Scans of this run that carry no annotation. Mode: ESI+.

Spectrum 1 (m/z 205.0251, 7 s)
mz=184.970 int=223
mz=181.016 int=91
mz=174.985 int=718
mz=163.003 int=226
mz=156.974 int=194
mz=153.019 int=104
mz=144.993 int=147
mz=138.964 int=144
mz=135.008 int=325
mz=120.980 int=122
mz=116.997 int=338
mz=102.970 int=186
mz=98.986 int=396
mz=84.959 int=999

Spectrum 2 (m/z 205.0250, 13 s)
mz=184.971 int=253
mz=181.013 int=122
mz=174.985 int=757
mz=163.001 int=247
mz=156.976 int=204
mz=153.018 int=216
mz=144.993 int=209
mz=138.963 int=141
mz=135.008 int=246
mz=120.981 int=88
mz=116.997 int=420
mz=102.971 int=312
mz=98.986 int=496
mz=84.960 int=999

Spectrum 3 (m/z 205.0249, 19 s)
mz=190.996 int=104
mz=176.982 int=121
mz=174.985 int=282
mz=163.003 int=266
mz=160.987 int=141
mz=158.989 int=175
mz=156.975 int=86
mz=153.019 int=147
mz=144.993 int=190
mz=135.008 int=359
mz=116.998 int=320
mz=102.971 int=280
mz=98.987 int=436
mz=84.959 int=999

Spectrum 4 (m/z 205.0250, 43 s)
mz=184.969 int=284
mz=181.015 int=119
mz=174.986 int=757
mz=163.003 int=268
mz=156.976 int=313
mz=153.018 int=168
mz=144.993 int=208
mz=138.963 int=82
mz=135.007 int=256
mz=120.980 int=116
mz=116.996 int=388
mz=102.969 int=220
mz=98.986 int=482
mz=84.959 int=999

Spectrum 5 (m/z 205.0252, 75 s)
mz=184.970 int=201
mz=181.012 int=87
mz=174.986 int=660
mz=163.003 int=222
mz=158.991 int=79
mz=156.973 int=151
mz=153.020 int=122
mz=144.993 int=259
mz=135.008 int=214
mz=120.982 int=111
mz=116.998 int=293
mz=102.970 int=292
mz=98.987 int=378
mz=84.960 int=999

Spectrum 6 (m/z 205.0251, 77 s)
mz=184.969 int=111
mz=181.012 int=80
mz=174.986 int=615
mz=163.004 int=172
mz=158.992 int=94
mz=156.975 int=132
mz=144.993 int=283
mz=138.965 int=142
mz=135.006 int=272
mz=120.981 int=70
mz=116.996 int=398
mz=102.971 int=159
mz=98.987 int=329
mz=84.960 int=999

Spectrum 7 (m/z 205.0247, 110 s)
mz=184.969 int=246
mz=181.013 int=203
mz=174.985 int=736
mz=163.002 int=280
mz=156.975 int=168
mz=153.019 int=160
mz=144.994 int=185
mz=138.963 int=103
mz=135.010 int=259
mz=120.981 int=145
mz=116.996 int=307
mz=102.969 int=249
mz=98.986 int=327
mz=84.960 int=999

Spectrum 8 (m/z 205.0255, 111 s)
mz=184.970 int=211
mz=181.012 int=117
mz=174.986 int=653
mz=163.002 int=174
mz=156.974 int=175
mz=153.019 int=90
mz=144.993 int=187
mz=138.968 int=86
mz=135.008 int=292
mz=116.998 int=391
mz=104.957 int=79
mz=102.970 int=272
mz=98.986 int=469
mz=84.960 int=999

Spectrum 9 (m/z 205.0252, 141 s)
mz=200.942 int=91
mz=184.969 int=249
mz=181.013 int=130
mz=174.985 int=766
mz=163.005 int=233
mz=156.974 int=192
mz=153.018 int=115
mz=144.993 int=226
mz=138.964 int=113
mz=135.007 int=299
mz=116.998 int=278
mz=102.971 int=185
mz=98.987 int=641
mz=84.960 int=999

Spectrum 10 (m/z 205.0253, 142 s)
mz=184.969 int=216
mz=181.014 int=172
mz=174.986 int=959
mz=163.003 int=258
mz=156.977 int=185
mz=153.019 int=123
mz=144.992 int=226
mz=140.979 int=62
mz=135.008 int=226
mz=120.980 int=156
mz=116.997 int=242
mz=102.971 int=298
mz=98.987 int=520
mz=84.959 int=999

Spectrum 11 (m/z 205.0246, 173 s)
mz=184.970 int=223
mz=181.013 int=125
mz=174.986 int=695
mz=163.003 int=192
mz=156.976 int=122
mz=153.018 int=127
mz=144.992 int=189
mz=138.964 int=93
mz=135.008 int=251
mz=122.969 int=63
mz=116.997 int=372
mz=102.970 int=239
mz=98.987 int=369
mz=84.960 int=999

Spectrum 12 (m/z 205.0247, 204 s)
mz=192.993 int=82
mz=184.969 int=273
mz=181.012 int=89
mz=174.986 int=440
mz=163.002 int=302
mz=156.972 int=61
mz=153.018 int=153
mz=144.991 int=194
mz=135.007 int=175
mz=120.981 int=85
mz=116.996 int=278
mz=102.969 int=184
mz=98.987 int=312
mz=84.960 int=999

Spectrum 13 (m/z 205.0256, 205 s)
mz=200.945 int=101
mz=184.971 int=158
mz=181.015 int=85
mz=174.984 int=519
mz=163.004 int=228
mz=158.991 int=85
mz=156.974 int=212
mz=153.018 int=111
mz=144.993 int=200
mz=135.007 int=292
mz=116.996 int=353
mz=102.970 int=266
mz=98.987 int=245
mz=84.960 int=999

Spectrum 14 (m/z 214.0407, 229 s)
mz=212.035 int=787
mz=198.996 int=161
mz=198.020 int=434
mz=180.008 int=143
mz=170.053 int=708
mz=161.048 int=143
mz=156.011 int=355
mz=142.984 int=401
mz=140.016 int=165
mz=133.981 int=258
mz=108.044 int=999
mz=92.048 int=410
mz=84.959 int=604
mz=80.049 int=161

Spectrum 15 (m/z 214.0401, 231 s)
mz=212.035 int=999
mz=198.997 int=255
mz=198.020 int=333
mz=194.025 int=214
mz=174.987 int=183
mz=172.085 int=196
mz=170.053 int=806
mz=156.012 int=353
mz=142.985 int=401
mz=140.019 int=194
mz=133.980 int=322
mz=108.044 int=917
mz=92.050 int=483
mz=84.959 int=536

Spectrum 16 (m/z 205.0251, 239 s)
mz=184.970 int=144
mz=181.015 int=112
mz=174.984 int=474
mz=172.971 int=60
mz=163.003 int=254
mz=156.974 int=122
mz=153.018 int=137
mz=144.992 int=320
mz=135.008 int=200
mz=120.981 int=144
mz=116.997 int=346
mz=102.970 int=156
mz=98.986 int=416
mz=84.959 int=999

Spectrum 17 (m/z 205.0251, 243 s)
mz=184.969 int=176
mz=181.013 int=142
mz=174.984 int=427
mz=163.001 int=205
mz=156.974 int=106
mz=153.016 int=126
mz=144.993 int=121
mz=138.965 int=68
mz=135.008 int=266
mz=120.980 int=91
mz=116.997 int=219
mz=102.969 int=177
mz=98.986 int=565
mz=84.960 int=999

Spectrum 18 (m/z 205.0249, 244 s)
mz=184.970 int=193
mz=181.010 int=94
mz=174.985 int=620
mz=163.003 int=260
mz=156.975 int=126
mz=153.016 int=150
mz=144.992 int=250
mz=135.007 int=262
mz=120.981 int=127
mz=120.954 int=64
mz=116.997 int=367
mz=102.970 int=339
mz=98.986 int=446
mz=84.959 int=999

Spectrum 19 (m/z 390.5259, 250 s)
mz=336.919 int=999
mz=308.910 int=663
mz=297.989 int=907
mz=290.893 int=806

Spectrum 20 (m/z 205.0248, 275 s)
mz=184.971 int=139
mz=181.014 int=124
mz=174.984 int=474
mz=163.004 int=209
mz=156.975 int=51
mz=153.016 int=111
mz=144.991 int=201
mz=135.008 int=246
mz=116.997 int=256
mz=102.971 int=241
mz=98.986 int=377
mz=84.960 int=999

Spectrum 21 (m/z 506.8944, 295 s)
mz=505.335 int=999
mz=446.864 int=82
mz=428.851 int=144
mz=368.890 int=58

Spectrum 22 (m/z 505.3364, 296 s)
mz=505.336 int=999
mz=464.872 int=47
mz=446.859 int=135
mz=428.850 int=100
mz=382.872 int=39
mz=368.888 int=57

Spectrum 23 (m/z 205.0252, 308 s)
mz=184.969 int=49
mz=181.013 int=52
mz=174.986 int=222
mz=163.003 int=167
mz=153.018 int=57
mz=144.993 int=203
mz=138.965 int=64
mz=135.006 int=155
mz=120.982 int=123
mz=116.997 int=246
mz=102.970 int=175
mz=98.986 int=238
mz=84.960 int=999
mz=81.960 int=41

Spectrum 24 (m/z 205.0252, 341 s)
mz=184.969 int=77
mz=181.013 int=121
mz=174.986 int=146
mz=163.002 int=169
mz=158.995 int=55
mz=153.017 int=67
mz=144.992 int=285
mz=138.964 int=77
mz=135.008 int=240
mz=120.981 int=110
mz=116.998 int=424
mz=102.970 int=252
mz=98.986 int=566
mz=84.959 int=999

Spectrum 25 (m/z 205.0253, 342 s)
mz=181.014 int=132
mz=174.983 int=92
mz=163.974 int=49
mz=163.002 int=266
mz=156.974 int=69
mz=153.021 int=66
mz=144.993 int=156
mz=135.008 int=268
mz=120.982 int=77
mz=116.997 int=254
mz=102.970 int=179
mz=98.988 int=426
mz=84.960 int=999

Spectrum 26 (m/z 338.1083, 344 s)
mz=338.104 int=659
mz=276.974 int=430
mz=270.923 int=519
mz=265.135 int=999
mz=258.961 int=815
mz=158.926 int=458
mz=127.037 int=709

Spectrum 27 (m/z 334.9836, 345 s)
mz=294.922 int=159
mz=268.946 int=145
mz=258.966 int=215
mz=250.939 int=999
mz=232.928 int=463
mz=222.947 int=170
mz=214.919 int=218
mz=204.940 int=165
mz=194.950 int=230
mz=176.938 int=161
mz=158.928 int=203
mz=137.003 int=112

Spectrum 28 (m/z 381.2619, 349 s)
mz=381.263 int=999
mz=310.914 int=14
mz=174.082 int=14
mz=173.078 int=112
mz=171.064 int=335
mz=98.988 int=17

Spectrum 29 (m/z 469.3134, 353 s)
mz=469.314 int=999
mz=354.874 int=15
mz=319.229 int=17
mz=261.122 int=23
mz=260.115 int=35
mz=259.115 int=245
mz=215.087 int=51
mz=173.078 int=29
mz=171.063 int=44
mz=129.054 int=18

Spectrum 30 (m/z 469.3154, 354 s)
mz=469.314 int=999
mz=365.264 int=23
mz=354.872 int=20
mz=261.130 int=71
mz=260.119 int=58
mz=259.116 int=322
mz=217.105 int=33
mz=215.089 int=89
mz=171.063 int=38

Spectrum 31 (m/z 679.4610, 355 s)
mz=679.461 int=999
mz=679.215 int=20

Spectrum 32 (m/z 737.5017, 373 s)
mz=737.502 int=999

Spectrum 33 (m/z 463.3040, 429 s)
mz=463.303 int=999
mz=403.182 int=97
mz=393.192 int=171
mz=332.894 int=94
mz=314.879 int=54
mz=250.940 int=107

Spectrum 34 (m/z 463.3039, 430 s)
mz=463.305 int=999
mz=421.195 int=62
mz=403.174 int=105
mz=393.200 int=136
mz=329.887 int=42
mz=232.928 int=47

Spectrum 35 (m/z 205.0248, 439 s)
mz=163.002 int=234
mz=144.993 int=180
mz=135.008 int=172
mz=120.980 int=51
mz=116.997 int=155
mz=102.970 int=132
mz=98.988 int=373
mz=84.960 int=999

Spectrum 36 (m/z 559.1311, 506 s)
mz=559.132 int=999
mz=382.833 int=44
mz=330.891 int=35
mz=308.905 int=30
mz=240.916 int=35
mz=226.953 int=28
mz=220.934 int=43

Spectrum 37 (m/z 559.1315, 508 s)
mz=559.133 int=999
mz=382.831 int=18
mz=322.873 int=20
mz=300.887 int=23
mz=288.919 int=28
mz=240.920 int=39

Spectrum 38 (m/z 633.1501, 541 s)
mz=633.150 int=999
mz=480.782 int=24
mz=226.951 int=139
mz=158.965 int=57
mz=90.977 int=44

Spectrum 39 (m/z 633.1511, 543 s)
mz=633.150 int=999
mz=322.858 int=20
mz=226.954 int=150
mz=226.919 int=17
mz=158.967 int=44

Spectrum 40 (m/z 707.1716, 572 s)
mz=707.169 int=999
mz=644.008 int=123
mz=458.849 int=32
mz=430.846 int=30
mz=390.855 int=50
mz=322.865 int=33
mz=226.951 int=51

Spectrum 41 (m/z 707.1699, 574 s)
mz=707.169 int=999
mz=644.010 int=53
mz=548.759 int=17
mz=390.853 int=27
mz=330.887 int=17
mz=226.952 int=50
mz=158.964 int=26

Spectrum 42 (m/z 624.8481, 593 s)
mz=623.032 int=172
mz=622.030 int=999
mz=558.014 int=43
mz=540.005 int=99
mz=477.991 int=45
mz=226.952 int=113
mz=216.924 int=41
mz=158.964 int=45

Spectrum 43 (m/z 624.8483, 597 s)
mz=623.033 int=164
mz=622.029 int=999
mz=540.008 int=84
mz=226.952 int=106
mz=216.924 int=54
mz=158.964 int=56

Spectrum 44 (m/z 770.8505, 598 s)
mz=430.915 int=80
mz=362.930 int=233
mz=294.937 int=69
mz=227.959 int=51
mz=226.952 int=999
mz=158.965 int=279

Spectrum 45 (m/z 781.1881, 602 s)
mz=781.191 int=999
mz=420.861 int=28
mz=398.871 int=22
mz=226.953 int=68
mz=216.924 int=36
mz=158.962 int=41
mz=90.977 int=20

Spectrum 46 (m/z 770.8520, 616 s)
mz=430.915 int=63
mz=363.929 int=43
mz=362.926 int=216
mz=294.935 int=56
mz=226.953 int=999
mz=216.923 int=58
mz=158.964 int=242
mz=90.977 int=112

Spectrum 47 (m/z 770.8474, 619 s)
mz=430.914 int=43
mz=362.924 int=225
mz=294.935 int=47
mz=265.964 int=45
mz=227.950 int=43
mz=226.952 int=999
mz=216.923 int=118
mz=158.965 int=248
mz=90.978 int=123

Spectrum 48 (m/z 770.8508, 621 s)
mz=430.913 int=122
mz=362.927 int=219
mz=294.942 int=65
mz=227.953 int=45
mz=226.952 int=999
mz=158.965 int=176
mz=90.977 int=59

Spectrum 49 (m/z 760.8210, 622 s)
mz=430.913 int=62
mz=422.881 int=129
mz=420.885 int=119
mz=362.928 int=171
mz=354.897 int=80
mz=352.899 int=281
mz=294.934 int=56
mz=265.964 int=76
mz=226.951 int=999
mz=218.920 int=131
mz=216.924 int=485
mz=158.964 int=151
mz=120.988 int=59
mz=90.976 int=129

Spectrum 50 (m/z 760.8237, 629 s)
mz=422.886 int=68
mz=420.884 int=162
mz=362.925 int=63
mz=352.897 int=161
mz=294.941 int=84
mz=265.962 int=90
mz=242.933 int=49
mz=227.958 int=54
mz=226.952 int=999
mz=218.921 int=190
mz=216.924 int=403
mz=158.964 int=177
mz=129.987 int=52
mz=90.977 int=83

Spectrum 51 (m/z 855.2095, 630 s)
mz=855.213 int=999
mz=692.806 int=59
mz=624.812 int=53
mz=466.862 int=59
mz=447.907 int=54
mz=430.913 int=82
mz=420.878 int=61
mz=362.928 int=72
mz=352.905 int=61
mz=265.964 int=73
mz=243.943 int=94
mz=226.952 int=279
mz=216.920 int=110
mz=158.966 int=94

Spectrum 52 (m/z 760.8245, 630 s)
mz=430.905 int=68
mz=422.881 int=90
mz=420.886 int=226
mz=362.928 int=151
mz=354.892 int=56
mz=352.896 int=268
mz=265.963 int=49
mz=226.952 int=999
mz=218.920 int=150
mz=216.922 int=472
mz=158.965 int=186
mz=90.977 int=146

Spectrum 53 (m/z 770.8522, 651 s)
mz=430.912 int=96
mz=362.925 int=178
mz=294.942 int=68
mz=227.956 int=57
mz=226.952 int=999
mz=158.964 int=196
mz=90.976 int=74

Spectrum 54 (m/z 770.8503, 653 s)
mz=430.917 int=114
mz=362.926 int=213
mz=294.942 int=56
mz=265.962 int=51
mz=226.952 int=999
mz=216.922 int=58
mz=158.966 int=177
mz=120.987 int=49

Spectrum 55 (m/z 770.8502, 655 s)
mz=430.912 int=121
mz=362.930 int=248
mz=294.939 int=84
mz=226.952 int=999
mz=158.965 int=159

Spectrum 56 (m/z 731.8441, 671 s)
mz=420.886 int=62
mz=391.910 int=54
mz=362.928 int=110
mz=265.962 int=340
mz=256.962 int=276
mz=255.932 int=62
mz=228.957 int=84
mz=226.953 int=999
mz=216.922 int=139
mz=197.976 int=65
mz=158.965 int=286
mz=129.989 int=169
mz=120.989 int=149
mz=90.977 int=196

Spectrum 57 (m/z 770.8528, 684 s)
mz=430.915 int=107
mz=362.928 int=255
mz=294.939 int=108
mz=265.963 int=41
mz=227.954 int=47
mz=226.952 int=999
mz=158.965 int=176
mz=90.977 int=42

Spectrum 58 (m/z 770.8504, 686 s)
mz=430.913 int=159
mz=362.927 int=214
mz=294.939 int=54
mz=265.965 int=54
mz=226.952 int=999
mz=158.964 int=166
mz=90.976 int=53

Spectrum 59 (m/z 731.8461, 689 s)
mz=430.911 int=57
mz=420.886 int=77
mz=362.927 int=67
mz=265.962 int=353
mz=256.959 int=161
mz=256.926 int=51
mz=255.936 int=69
mz=226.953 int=999
mz=218.927 int=76
mz=216.923 int=221
mz=158.963 int=301
mz=129.987 int=75
mz=120.985 int=122
mz=90.978 int=138

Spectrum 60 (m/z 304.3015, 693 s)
mz=304.302 int=999
mz=80.048 int=112

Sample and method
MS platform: impact
Method: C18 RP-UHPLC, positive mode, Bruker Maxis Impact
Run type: blank
Study: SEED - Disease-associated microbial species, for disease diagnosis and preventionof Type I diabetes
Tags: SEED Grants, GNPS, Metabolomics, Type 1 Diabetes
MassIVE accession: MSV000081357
